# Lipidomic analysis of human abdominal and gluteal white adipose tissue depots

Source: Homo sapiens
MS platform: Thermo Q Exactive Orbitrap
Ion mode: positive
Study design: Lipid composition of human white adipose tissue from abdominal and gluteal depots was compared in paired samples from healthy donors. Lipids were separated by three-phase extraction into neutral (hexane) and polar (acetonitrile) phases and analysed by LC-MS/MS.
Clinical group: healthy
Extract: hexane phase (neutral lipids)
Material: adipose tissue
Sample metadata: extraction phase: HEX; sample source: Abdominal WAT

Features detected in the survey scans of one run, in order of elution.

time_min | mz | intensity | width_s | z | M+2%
33.14 | 586.3756 | 4.0e4 | 57 | - | -
33.14 | 744.2698 | 3.7e4 | 19 | - | -
33.14 | 572.7262 | 3.1e4 | 11 | - | -
33.14 | 518.7521 | 3.1e4 | 16 | - | -
33.14 | 360.8934 | 3.0e4 | 25 | - | -
33.14 | 645.4160 | 2.9e4 | 98 | - | -
33.14 | 808.7418 | 2.5e4 | 60 | - | -
33.14 | 674.7927 | 2.2e4 | 19 | - | -
33.18 | 726.4584 | 4.6e4 | 63 | - | -
33.18 | 571.6999 | 4.1e4 | 41 | - | -
33.18 | 652.5815 | 3.8e4 | 63 | - | -
33.18 | 417.8479 | 3.7e4 | 58 | - | -
33.18 | 735.4645 | 3.5e4 | 30 | - | -
33.18 | 770.2840 | 3.3e4 | 49 | - | -
33.18 | 628.7401 | 3.1e4 | 55 | - | -
33.18 | 436.8796 | 3.1e4 | 38 | - | -
33.18 | 458.8608 | 2.9e4 | 41 | - | -
33.18 | 420.9014 | 2.7e4 | 22 | - | -
33.18 | 793.7129 | 2.3e4 | 63 | - | -
33.23 | 334.9156 | 1.1e5 | 71 | - | -
33.23 | 300.0249 | 6.6e4 | 55 | - | -
33.23 | 498.7820 | 6.2e4 | 38 | - | -
33.23 | 601.2175 | 4.5e4 | 63 | - | -
33.23 | 593.3786 | 4.4e4 | 77 | - | -
33.23 | 381.8994 | 4.4e4 | 44 | - | -
33.23 | 761.4791 | 4.1e4 | 36 | - | -
33.23 | 280.9938 | 3.8e4 | 60 | - | -
33.23 | 379.9375 | 3.0e4 | 41 | - | -
33.23 | 612.7619 | 2.9e4 | 22 | - | -
33.23 | 696.7281 | 2.8e4 | 22 | - | -
33.23 | 373.9691 | 2.8e4 | 36 | - | -
33.23 | 264.9672 | 2.8e4 | 96 | - | -
33.23 | 354.9375 | 2.3e4 | 33 | - | -
33.27 | 430.7939 | 1.1e5 | 58 | - | -
33.27 | 464.8744 | 7.1e4 | 71 | - | -
33.27 | 326.9858 | 5.8e4 | 55 | - | -
33.27 | 709.0487 | 3.4e4 | 41 | - | -
33.27 | 761.6795 | 3.3e4 | 30 | - | -
33.27 | 316.9292 | 2.9e4 | 55 | - | -
33.27 | 351.9868 | 2.6e4 | 33 | - | -
33.27 | 484.8952 | 2.4e4 | 27 | - | -
33.27 | 371.8658 | 2.4e4 | 16 | - | -
33.32 | 659.5849 | 4.4e4 | 30 | 3 | -
33.32 | 357.9557 | 4.3e4 | 52 | - | -
33.32 | 313.9112 | 4.2e4 | 49 | - | -
33.32 | 376.8211 | 3.9e4 | 47 | - | -
33.32 | 338.9245 | 3.2e4 | 52 | - | -
33.32 | 644.7421 | 3.0e4 | 25 | 2 | -
33.37 | 403.8328 | 5.7e4 | 63 | - | -
33.37 | 307.9547 | 5.3e4 | 71 | - | -
33.37 | 279.0329 | 4.3e4 | 71 | - | -
33.37 | 456.9441 | 4.3e4 | 58 | - | -
33.37 | 436.9293 | 3.3e4 | 55 | - | -
33.37 | 260.0020 | 3.1e4 | 55 | - | -
33.37 | 437.9133 | 3.0e4 | 39 | - | -
33.37 | 463.8906 | 2.9e4 | 39 | - | -
33.37 | 600.7871 | 2.7e4 | 55 | - | -
33.41 | 532.8624 | 4.0e4 | 69 | - | -
33.41 | 600.7156 | 3.1e4 | 52 | - | -
33.41 | 496.8238 | 3.0e4 | 93 | - | -
33.41 | 257.9777 | 2.6e4 | 22 | - | -
33.41 | 530.8887 | 2.5e4 | 25 | - | -
33.41 | 668.7749 | 2.5e4 | 30 | - | -
33.46 | 752.6748 | 4.6e4 | 82 | - | -
33.46 | 623.2305 | 4.1e4 | 85 | - | -
33.46 | 284.9387 | 3.8e4 | 66 | - | -
33.46 | 315.9086 | 3.5e4 | 77 | - | -
33.46 | 474.8369 | 2.2e4 | 36 | - | -
33.50 | 367.9645 | 6.5e4 | 71 | - | -
33.50 | 376.8717 | 4.0e4 | 66 | - | -
33.50 | 527.8344 | 3.6e4 | 90 | - | -
33.50 | 459.8477 | 3.6e4 | 63 | - | -
33.50 | 300.2539 | 2.2e4 | 16 | - | -
33.55 | 292.9427 | 5.9e4 | 63 | - | -
33.55 | 594.8326 | 2.3e4 | 38 | - | -
33.55 | 299.2222 | 2.3e4 | 68 | - | -
33.59 | 266.9280 | 2.9e4 | 49 | - | -
33.59 | 263.1647 | 2.2e4 | 47 | - | -
33.59 | 414.8970 | 2.2e4 | 25 | - | -
33.59 | 447.7839 | 2.1e4 | 47 | - | -
33.64 | 546.8658 | 4.0e4 | 79 | - | -
33.64 | 616.7667 | 3.2e4 | 57 | - | -
33.64 | 325.9174 | 3.0e4 | 63 | - | -
33.64 | 341.2330 | 2.6e4 | 49 | - | -
33.64 | 504.8187 | 2.4e4 | 52 | - | -
33.64 | 526.8465 | 2.1e4 | 16 | - | -
33.68 | 542.8234 | 3.7e4 | 79 | - | -
33.68 | 684.7536 | 3.3e4 | 47 | - | -
33.68 | 519.9044 | 3.2e4 | 63 | - | -
33.68 | 335.0332 | 3.0e4 | 79 | - | -
33.68 | 451.9174 | 2.6e4 | 30 | - | -
33.68 | 426.9298 | 2.2e4 | 22 | - | -
33.73 | 779.0888 | 2.9e4 | 25 | - | -
33.73 | 342.2644 | 2.4e4 | 33 | - | -
33.73 | 601.3950 | 2.2e4 | 46 | - | -
33.78 | 486.8083 | 4.4e4 | 79 | - | -
33.78 | 761.4788 | 4.3e4 | 44 | - | -
33.78 | 814.7113 | 2.9e4 | 39 | - | -
33.82 | 571.7865 | 3.0e4 | 57 | - | -
33.82 | 682.5635 | 2.1e4 | 41 | - | -
33.87 | 440.8105 | 2.5e4 | 87 | - | -
33.87 | 891.7848 | 2.2e4 | 57 | - | -
33.91 | 599.3818 | 3.5e4 | 88 | - | -
33.91 | 690.7707 | 2.8e4 | 85 | - | -
33.91 | 948.6488 | 2.7e4 | 25 | - | -
33.91 | 862.7521 | 2.6e4 | 112 | - | -
33.91 | 315.1783 | 2.4e4 | 22 | - | -
33.91 | 639.7741 | 2.4e4 | 52 | - | -
33.91 | 738.6613 | 2.1e4 | 16 | - | -
33.91 | 314.2777 | 2.0e4 | 27 | - | -
33.96 | 540.9092 | 3.0e4 | 49 | - | -
33.96 | 406.9365 | 2.9e4 | 79 | - | -
33.96 | 383.3315 | 2.4e4 | 27 | - | -
33.96 | 384.2962 | 2.2e4 | 71 | - | -
33.96 | 682.5995 | 2.0e4 | 22 | - | -
33.96 | 564.8132 | 2.0e4 | 19 | - | -
34.00 | 423.2756 | 2.7e4 | 36 | - | -
34.00 | 316.2125 | 2.2e4 | 87 | - | -
34.05 | 508.3694 | 3.1e4 | 49 | - | -
34.05 | 274.2017 | 2.5e4 | 30 | - | -
34.05 | 368.2645 | 2.4e4 | 33 | - | -
34.10 | 769.7114 | 2.6e4 | 19 | - | -
34.10 | 630.0661 | 2.3e4 | 11 | - | -
34.10 | 652.5520 | 2.2e4 | 16 | - | -
34.14 | 373.2755 | 2.7e4 | 19 | - | -
34.14 | 470.8798 | 2.2e4 | 11 | - | -
34.14 | 296.2435 | 1.9e4 | 38 | - | -
34.19 | 618.3501 | 3.1e4 | 52 | - | -
34.23 | 287.1488 | 2.2e4 | 11 | - | -
34.32 | 421.2910 | 2.3e4 | 38 | - | -
34.32 | 582.5106 | 2.2e4 | 35 | - | -
34.32 | 372.0665 | 2.2e4 | 38 | - | -
34.37 | 371.3162 | 2.4e4 | 46 | - | -
34.37 | 727.6283 | 2.1e4 | 22 | - | -
34.41 | 601.0496 | 3.4e4 | 33 | - | -
34.41 | 302.1968 | 2.4e4 | 38 | - | -
34.41 | 325.2375 | 2.4e4 | 19 | - | -
34.41 | 488.3593 | 2.2e4 | 19 | - | -
34.46 | 300.2537 | 2.5e4 | 19 | - | -
34.46 | 318.1914 | 2.2e4 | 19 | - | -
34.46 | 453.8010 | 1.9e4 | 22 | - | -
34.50 | 381.2619 | 2.5e4 | 46 | - | -
34.55 | 257.0999 | 2.7e4 | 27 | - | -
34.55 | 540.9095 | 2.3e4 | 22 | - | -
34.55 | 423.2759 | 2.3e4 | 25 | - | -
34.59 | 422.3384 | 2.1e4 | 19 | - | -
34.77 | 659.5844 | 2.9e4 | 36 | - | -
